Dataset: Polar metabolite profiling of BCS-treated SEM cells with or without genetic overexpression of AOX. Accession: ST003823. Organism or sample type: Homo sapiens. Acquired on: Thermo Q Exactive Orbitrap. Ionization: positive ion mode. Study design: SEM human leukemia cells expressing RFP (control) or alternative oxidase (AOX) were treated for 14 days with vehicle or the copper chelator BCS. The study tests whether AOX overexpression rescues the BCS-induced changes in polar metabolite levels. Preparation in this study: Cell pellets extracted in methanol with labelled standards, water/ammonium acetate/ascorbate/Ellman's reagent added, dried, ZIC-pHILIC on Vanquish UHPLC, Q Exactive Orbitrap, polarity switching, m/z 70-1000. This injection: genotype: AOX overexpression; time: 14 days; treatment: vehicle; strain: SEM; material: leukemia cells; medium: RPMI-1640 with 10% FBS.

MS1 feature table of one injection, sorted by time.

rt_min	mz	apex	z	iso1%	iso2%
8.39	364.066	9.0e4	-	-	-
8.39	143.034	9.0e4	-	-	-
8.39	252.996	8.8e4	-	-	-
8.39	100.039	8.6e4	-	-	-
8.39	472.237	7.1e4	-	-	-
8.39	115.039	5.9e4	-	-	-
8.39	115.075	5.8e4	-	-	-
8.42	248.016	5.4e5	-	-	-
8.42	233.076	4.7e5	-	-	-
8.42	166.071	4.5e5	-	-	-
8.42	237.107	4.3e5	-	-	-
8.42	247.042	4.0e5	-	-	-
8.42	319.075	3.4e5	-	-	-
8.42	253.103	3.1e5	-	-	-
8.42	410.071	2.6e5	-	-	-
8.42	230.005	2.5e5	-	-	-
8.42	362.064	1.6e5	-	-	-
8.42	301.076	1.5e5	-	-	-
8.42	259.092	1.5e5	-	-	-
8.42	191.038	1.4e5	-	-	-
8.42	202.071	1.2e5	-	-	-
8.42	319.062	1.1e5	-	-	-
8.42	353.053	1.1e5	-	-	-
8.42	166.090	1.1e5	-	-	-
8.42	414.043	1.1e5	-	-	-
8.42	114.055	1.0e5	-	-	-
8.42	184.073	1.0e5	-	-	-
8.42	409.087	9.6e4	-	-	-
8.42	220.081	9.6e4	-	-	-
8.42	327.077	9.5e4	-	-	-
8.42	203.053	9.4e4	-	-	-
8.42	270.118	9.3e4	-	-	-
8.42	347.057	8.1e4	-	-	-
8.42	303.067	8.0e4	-	-	-
8.42	115.094	8.0e4	-	-	-
8.42	405.060	7.9e4	-	-	-
8.42	432.053	6.7e4	-	-	-
8.42	213.048	6.2e4	-	-	-
8.42	228.122	5.8e4	-	-	-
8.42	216.086	5.8e4	-	-	-
8.44	258.109	5.1e5	-	-	-
8.44	246.000	4.0e5	-	-	-
8.44	192.086	3.2e5	-	-	-
8.44	148.097	3.1e5	-	-	-
8.44	134.081	2.9e5	-	-	-
8.44	196.073	2.8e5	-	-	-
8.44	87.091	2.2e5	-	-	-
8.44	277.102	2.2e5	-	-	-
8.44	146.081	1.8e5	-	-	-
8.44	250.050	1.7e5	-	-	-
8.44	146.165	1.6e5	-	-	-
8.44	194.102	1.6e5	-	-	-
8.44	236.149	1.5e5	-	-	-
8.44	302.097	1.5e5	-	-	-
8.44	322.105	1.4e5	-	-	-
8.44	367.092	1.1e5	-	-	-
8.44	291.068	1.0e5	-	-	-
8.44	284.196	7.8e4	-	-	-
8.44	263.086	7.5e4	-	-	-
8.44	174.087	6.4e4	-	-	-
8.44	213.087	6.3e4	-	-	-
8.44	361.206	6.1e4	-	-	-
8.44	235.080	5.7e4	-	-	-
8.49	231.097	3.0e5	-	-	-
8.49	666.128	6.0e4	-	-	-
8.49	275.134	4.2e4	-	-	-
8.49	330.057	4.1e4	-	-	-
8.49	193.154	3.9e4	-	-	-
8.52	314.083	2.3e5	-	-	-
8.52	123.091	3.7e4	-	-	-
8.55	247.139	2.5e5	-	-	-
8.55	185.963	1.7e5	-	-	-
8.55	178.071	6.4e4	-	-	-
8.55	201.087	5.2e4	-	-	-
8.55	346.122	4.8e4	-	-	-
8.57	219.097	3.5e5	-	-	-
8.57	123.988	1.8e5	-	-	-
8.57	143.995	6.3e4	-	-	-
8.57	171.101	4.5e4	-	-	-
8.57	563.107	4.2e4	-	-	-
8.57	97.076	3.6e4	-	-	-
8.60	274.091	1.7e5	-	-	-
8.60	205.118	1.5e5	-	-	-
8.60	191.102	1.3e5	-	-	-
8.60	187.107	1.1e5	-	-	-
8.60	165.050	4.5e4	-	-	-
8.60	167.081	4.4e4	-	-	-
8.60	307.025	4.3e4	-	-	-
8.60	252.143	4.1e4	-	-	-
8.62	311.107	1.5e5	-	-	-
8.62	327.102	1.4e5	-	-	-
8.62	255.008	7.7e4	-	-	-
8.62	167.045	4.9e4	-	-	-
8.62	120.061	4.8e4	-	-	-
8.65	332.093	2.0e5	-	-	-
8.65	185.055	1.4e5	-	-	-
8.65	292.102	1.3e5	-	-	-
8.65	225.048	1.2e5	-	-	-
8.65	581.006	7.2e4	-	-	-
8.65	293.084	5.6e4	-	-	-
